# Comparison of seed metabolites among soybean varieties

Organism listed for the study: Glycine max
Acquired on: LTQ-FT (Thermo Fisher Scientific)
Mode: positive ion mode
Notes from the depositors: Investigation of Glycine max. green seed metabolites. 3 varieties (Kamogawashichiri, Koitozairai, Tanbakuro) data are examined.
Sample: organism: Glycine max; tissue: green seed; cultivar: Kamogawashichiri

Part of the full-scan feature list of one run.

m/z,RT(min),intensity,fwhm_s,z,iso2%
378.041,55.98,2.0e3,68,-,-
561.820,55.98,1.7e3,112,-,-
1124.827,55.98,1.4e3,85,-,-
715.510,55.98,9.8e2,23,-,-
1494.511,55.98,9.2e2,20,-,-
885.569,55.98,8.8e2,29,-,-
711.496,56.02,8.9e2,60,-,-
1125.682,56.07,6.3e3,362,-,-
1124.710,56.07,5.6e3,163,-,-
1124.741,56.07,3.0e3,258,1,-
725.496,56.07,1.2e3,60,-,-
1118.626,56.07,1.1e3,54,-,-
378.016,56.12,1.8e3,23,-,-
728.523,56.12,1.3e3,57,-,-
772.594,56.12,1.2e3,26,-,-
1101.603,56.12,7.8e2,26,-,-
726.507,56.16,1.7e3,96,-,-
1083.684,56.26,8.2e2,28,-,-
379.039,56.31,3.4e3,31,-,-
810.373,56.31,9.7e2,40,-,-
1081.613,56.31,9.0e2,54,-,-
810.439,56.35,7.7e2,17,-,-
376.019,56.40,1.7e3,37,-,-
709.481,56.40,1.5e3,57,-,-
309.998,56.40,1.1e3,82,-,-
1126.716,56.40,9.2e2,51,-,-
380.027,56.40,7.6e2,14,-,-
1102.716,56.45,3.4e3,14,-,-
540.948,56.45,1.2e3,74,-,-
380.023,56.45,1.1e3,45,-,-
725.496,56.45,8.2e2,17,-,-
561.830,56.45,8.0e2,54,-,-
1133.711,56.49,2.1e3,77,-,-
552.428,56.49,1.9e3,17,-,-
378.042,56.49,1.3e3,45,-,-
727.510,56.49,9.0e2,71,-,-
568.428,56.54,3.6e3,23,-,-
551.425,56.54,3.2e3,14,-,-
378.016,56.54,1.6e3,11,-,-
567.420,56.54,1.5e3,17,-,-
585.431,56.54,1.2e3,11,-,-
1134.795,56.54,1.0e3,37,-,-
469.354,56.59,1.3e3,25,-,-
1102.589,56.59,8.0e2,20,-,-
807.328,56.68,6.6e3,8,-,-
785.314,56.68,6.5e3,10,-,-
772.865,56.68,6.3e3,12,-,-
966.838,56.68,6.1e3,14,-,-
386.665,56.68,5.2e3,10,-,-
483.076,56.71,5.4e3,12,-,-
807.725,56.71,4.8e3,8,-,-
966.808,56.74,4.8e3,10,-,-
807.082,56.74,3.3e3,14,-,-
1392.385,56.80,2.4e3,13,-,-
